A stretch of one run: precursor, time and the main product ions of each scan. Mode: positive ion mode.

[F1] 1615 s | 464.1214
139.0395 = 43,
171.1555 = 40,
292.1626 = 38,
334.2725 = 35,
336.3244 = 47,
365.2943 = 57,
383.2957 = 64,
390.3460 = 36,
401.1815 = 74,
404.2841 = 98,
405.3496 = 46,
406.3498 = 73,
410.2013 = 36,
418.3544 = 81,
419.2149 = 243,
421.3712 = 39,
428.3941 = 58,
429.3698 = 51,
434.4387 = 36,
445.4112 = 219,
446.3536 = 1000,
447.1211 = 929

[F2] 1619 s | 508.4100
104.0644 = 23,
124.8833 = 49,
184.0162 = 1000,
184.9773 = 70,
240.0447 = 35,
307.1603 = 478,
367.3187 = 43,
421.2772 = 34,
432.2502 = 22,
445.2857 = 684,
448.3880 = 34,
449.2515 = 37,
450.2812 = 24,
462.4783 = 35,
463.3564 = 192,
472.3984 = 37,
490.3491 = 806,
491.3956 = 300

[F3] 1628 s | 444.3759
100.1067 = 52,
239.9909 = 54,
270.9119 = 59,
281.9288 = 41,
311.2527 = 1000,
325.3132 = 42,
345.0166 = 55,
359.0518 = 53,
370.2934 = 74,
381.2630 = 186,
384.2413 = 253,
385.1920 = 117,
386.2971 = 51,
387.1394 = 58,
399.2803 = 189,
408.2320 = 41,
409.3286 = 50,
410.1978 = 84,
426.2761 = 465,
427.3484 = 357,
429.1225 = 262,
444.3753 = 246

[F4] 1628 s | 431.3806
98.9835 = 1000,
149.0434 = 188,
151.0402 = 95,
167.0538 = 46,
169.1326 = 27,
208.9514 = 232,
210.9490 = 102,
311.2907 = 72,
312.2947 = 207,
343.0139 = 221,
359.0257 = 88,
360.0270 = 49,
361.0235 = 584,
431.3869 = 99

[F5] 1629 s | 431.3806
163.1242 = 77,
173.0943 = 195,
175.1044 = 46,
181.1149 = 96,
191.1378 = 42,
193.1004 = 65,
198.0946 = 119,
209.1227 = 147,
211.1049 = 62,
226.1641 = 73,
227.1349 = 132,
228.1613 = 482,
244.1114 = 1000,
272.2090 = 56,
311.2781 = 71,
312.2271 = 50,
318.9218 = 67,
320.9312 = 181,
340.9323 = 67,
342.9660 = 323,
343.9200 = 46,
413.2825 = 50

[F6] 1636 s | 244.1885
93.0694 = 78,
95.0849 = 188,
97.0642 = 69,
97.1005 = 408,
99.0801 = 38,
100.0751 = 27,
107.0848 = 209,
109.1004 = 74,
111.0796 = 112,
111.1161 = 93,
114.0906 = 48,
121.1003 = 300,
123.0795 = 24,
123.1157 = 67,
125.0952 = 82,
135.1156 = 61,
139.1104 = 44,
163.1469 = 1000,
181.1572 = 689,
187.1215 = 38,
198.1837 = 89,
227.1638 = 75

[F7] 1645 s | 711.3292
213.0614 = 223,
239.2380 = 307,
370.1898 = 323,
379.3282 = 218,
405.3293 = 325,
415.2719 = 247,
487.3805 = 247,
497.4858 = 264,
558.4276 = 218,
607.3049 = 252,
608.1448 = 606,
626.6575 = 578,
637.3505 = 545,
650.3669 = 310,
651.1355 = 220,
652.8103 = 536,
653.4923 = 453,
668.6152 = 281,
675.1421 = 280,
689.6243 = 308,
693.4452 = 1000,
702.0253 = 243

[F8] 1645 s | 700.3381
146.9805 = 100,
184.0714 = 101,
330.0968 = 29,
331.0898 = 36,
337.2712 = 20,
495.4358 = 35,
517.4247 = 33,
542.1557 = 130,
543.1532 = 309,
598.2180 = 189,
599.2164 = 1000,
654.2773 = 52,
655.2794 = 839

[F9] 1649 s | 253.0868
124.1224 = 24,
137.1046 = 30,
138.0528 = 343,
139.0080 = 35,
140.1472 = 28,
154.1689 = 29,
156.1373 = 65,
178.1584 = 230,
179.1277 = 38,
183.0938 = 29,
193.0332 = 110,
194.1517 = 78,
195.0519 = 158,
196.1883 = 750,
197.1346 = 47,
207.1618 = 36,
210.2059 = 52,
210.9616 = 262,
217.2101 = 72,
221.0964 = 29,
235.1199 = 1000,
236.1421 = 482

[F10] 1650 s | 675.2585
407.1020 = 1000,
408.1370 = 138,
657.4034 = 24

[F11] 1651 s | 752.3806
184.0489 = 69,
266.2055 = 90,
364.1993 = 1000,
389.2774 = 547,
392.3354 = 252,
487.3674 = 81,
590.3376 = 110,
611.5576 = 129,
618.8965 = 151,
649.0464 = 83,
653.3304 = 424,
659.8677 = 87,
689.8433 = 142,
692.2106 = 224,
693.4189 = 566,
694.7531 = 65,
709.4821 = 68,
711.0917 = 65,
720.8416 = 118,
734.4768 = 519,
735.3916 = 160,
752.3855 = 578

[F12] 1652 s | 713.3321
261.0490 = 122,
282.3533 = 128,
311.9163 = 140,
349.0532 = 111,
391.9724 = 133,
407.3891 = 162,
427.1601 = 169,
457.3289 = 306,
479.4736 = 132,
610.3302 = 143,
614.9554 = 109,
632.0980 = 159,
650.2678 = 205,
653.4552 = 743,
654.4327 = 494,
655.4253 = 1000,
669.4513 = 253,
681.4143 = 138,
683.7976 = 449,
690.9863 = 437,
695.4659 = 560,
696.4340 = 319

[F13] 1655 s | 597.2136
99.0257 = 119,
147.1157 = 35,
255.0219 = 36,
273.0325 = 37,
311.0842 = 21,
329.0946 = 288,
352.9983 = 96,
409.0603 = 230,
485.0909 = 137,
541.1532 = 1000,
597.2155 = 769

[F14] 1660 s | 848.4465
184.0476 = 291,
196.2061 = 201,
551.4200 = 212,
566.3431 = 155,
568.3293 = 173,
575.6188 = 191,
653.3023 = 132,
661.7222 = 117,
662.6641 = 127,
663.6276 = 1000,
681.6212 = 186,
707.5961 = 303,
728.6459 = 203,
730.5243 = 179,
761.5496 = 216,
788.0557 = 123,
789.5756 = 203,
794.5935 = 130,
812.6151 = 175,
816.7000 = 144,
830.5112 = 661,
831.5046 = 362

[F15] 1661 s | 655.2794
99.0257 = 23,
101.0215 = 23,
329.0943 = 48,
330.0979 = 60,
331.0908 = 82,
354.9962 = 21,
409.0615 = 26,
410.0635 = 58,
411.0593 = 87,
487.0924 = 33,
541.1558 = 22,
542.1564 = 169,
543.1544 = 537,
598.2178 = 143,
599.2170 = 1000,
655.2799 = 430

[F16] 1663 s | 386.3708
109.0686 = 40,
151.1189 = 36,
188.1534 = 51,
191.2440 = 51,
192.2043 = 48,
214.1095 = 42,
242.3026 = 75,
255.2802 = 47,
260.0233 = 48,
297.1790 = 70,
304.3083 = 54,
323.2409 = 45,
325.3078 = 301,
326.1603 = 110,
326.9336 = 85,
328.2886 = 67,
330.0278 = 100,
341.1225 = 224,
342.3621 = 52,
351.3024 = 43,
368.3336 = 1000,
369.2829 = 239

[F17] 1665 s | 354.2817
103.0171 = 1000,
175.0425 = 608,
266.9153 = 37,
280.1880 = 23,
295.1471 = 21,
336.3190 = 114,
337.2025 = 321

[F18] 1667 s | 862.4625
184.1215 = 146,
207.9588 = 195,
210.2182 = 216,
496.4520 = 105,
580.5616 = 129,
655.5974 = 282,
677.5367 = 1000,
695.7694 = 89,
700.5779 = 110,
715.7458 = 97,
721.5125 = 168,
775.5234 = 686,
777.2350 = 114,
789.5895 = 221,
802.6340 = 127,
803.5546 = 145,
804.7063 = 128,
818.2834 = 167,
819.5520 = 87,
825.6881 = 105,
832.6552 = 123,
844.5242 = 787

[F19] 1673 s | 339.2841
109.1059 = 49,
111.1480 = 41,
123.1419 = 72,
135.0370 = 46,
149.0556 = 41,
164.0994 = 67,
220.1752 = 41,
227.1313 = 61,
229.1111 = 48,
247.1901 = 51,
265.1920 = 282,
266.1513 = 52,
267.3022 = 43,
279.2112 = 188,
281.0359 = 66,
283.1921 = 100,
293.2699 = 90,
296.3444 = 66,
297.3178 = 140,
303.3317 = 194,
321.1632 = 1000,
322.1997 = 191

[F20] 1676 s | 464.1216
310.3553 = 60,
334.3229 = 30,
337.3052 = 28,
361.1020 = 28,
376.3913 = 31,
391.2458 = 31,
400.2927 = 58,
401.2311 = 94,
402.4028 = 45,
404.3285 = 116,
405.2999 = 65,
406.4259 = 48,
418.3500 = 136,
419.3180 = 304,
421.2365 = 31,
427.3107 = 36,
428.2826 = 110,
429.0862 = 33,
445.3173 = 412,
446.3582 = 1000,
447.1470 = 838,
448.0859 = 35

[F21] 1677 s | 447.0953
85.0715 = 160,
99.1178 = 219,
141.0601 = 572,
166.9238 = 58,
223.1541 = 73,
253.1681 = 120,
287.0283 = 53,
288.2939 = 99,
289.0999 = 1000,
307.1313 = 312,
311.2521 = 77,
342.6744 = 62,
359.2649 = 176,
373.0698 = 75,
387.2934 = 114,
391.3821 = 69,
403.1440 = 87,
411.1246 = 77,
418.3557 = 75,
429.1460 = 897,
430.1567 = 247,
431.0542 = 933

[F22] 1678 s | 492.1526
141.0698 = 51,
338.3729 = 104,
358.2736 = 38,
366.0137 = 24,
391.2178 = 21,
394.1629 = 24,
397.7899 = 29,
403.1375 = 54,
404.0767 = 31,
406.7708 = 26,
411.2380 = 43,
414.1970 = 23,
429.1591 = 49,
431.6751 = 67,
433.6848 = 27,
434.4157 = 24,
438.2200 = 27,
447.2638 = 1000,
457.3061 = 34,
473.3853 = 40,
474.3983 = 473,
475.3077 = 70

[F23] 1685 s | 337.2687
109.1463 = 57,
121.0652 = 124,
123.1140 = 69,
165.0481 = 54,
190.8622 = 114,
209.1747 = 74,
217.1091 = 68,
219.1575 = 54,
245.2640 = 309,
255.1622 = 70,
263.2191 = 319,
264.2607 = 112,
277.1149 = 564,
278.0868 = 82,
279.1292 = 126,
280.3424 = 65,
295.2377 = 128,
301.2632 = 59,
305.1740 = 69,
307.2929 = 91,
319.2395 = 1000,
320.2050 = 189

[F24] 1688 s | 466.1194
109.1006 = 36,
118.0716 = 27,
184.0715 = 36,
254.9542 = 30,
260.9201 = 33,
294.3131 = 1000,
294.7652 = 30,
302.1768 = 32,
312.3235 = 447,
344.0641 = 27,
349.2020 = 28,
392.2891 = 109,
448.3139 = 295,
451.3219 = 29

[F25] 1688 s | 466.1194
294.2946 = 39,
312.2654 = 345,
407.3478 = 41,
408.2621 = 20,
423.4109 = 52,
435.6649 = 26,
448.2656 = 1000,
449.2943 = 183

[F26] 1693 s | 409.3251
151.0302 = 65,
165.1380 = 33,
191.1747 = 94,
193.1878 = 32,
203.1193 = 81,
205.1432 = 58,
217.0649 = 44,
219.1355 = 70,
231.1486 = 32,
233.2972 = 41,
245.1879 = 84,
259.1748 = 40,
271.1633 = 37,
299.2518 = 305,
317.2481 = 1000,
318.0317 = 39,
319.2426 = 35,
327.2344 = 37,
335.2267 = 53,
353.1417 = 31,
373.3762 = 34,
391.3026 = 588

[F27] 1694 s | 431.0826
237.0779 = 31,
311.3074 = 61,
318.8790 = 84,
320.8883 = 145,
340.9680 = 149,
341.9789 = 117,
342.9862 = 1000,
344.0591 = 41,
360.9705 = 54,
413.3163 = 77,
415.0432 = 29

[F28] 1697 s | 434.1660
98.9835 = 179,
163.0594 = 95,
181.0699 = 32,
210.9486 = 26,
216.1364 = 31,
231.1468 = 115,
232.1521 = 24,
237.0773 = 1000,
362.0191 = 22,
363.0235 = 21,
364.0220 = 49

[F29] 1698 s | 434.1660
237.0441 = 279,
320.8946 = 23,
322.8241 = 48,
345.1368 = 25,
346.0543 = 40,
385.0655 = 1000,
416.4157 = 98,
417.0756 = 299

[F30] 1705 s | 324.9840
208.0954 = 64,
213.1204 = 72,
217.1068 = 77,
249.2551 = 67,
251.0834 = 127,
253.1801 = 118,
255.1097 = 76,
256.1118 = 70,
264.2344 = 73,
265.0729 = 300,
266.1156 = 105,
267.1150 = 134,
268.1394 = 78,
279.1295 = 196,
280.2014 = 92,
281.1386 = 143,
282.1073 = 85,
283.0172 = 120,
293.3339 = 92,
306.3779 = 172,
307.2022 = 1000,
308.2511 = 136

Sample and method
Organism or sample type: Mus musculus
Strain: C57BL/6J
Method: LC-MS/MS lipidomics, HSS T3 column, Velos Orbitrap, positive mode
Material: lung
Dataset: Lipidomics reveals dramatic lipid compositional changes in the maturing postnatal lung
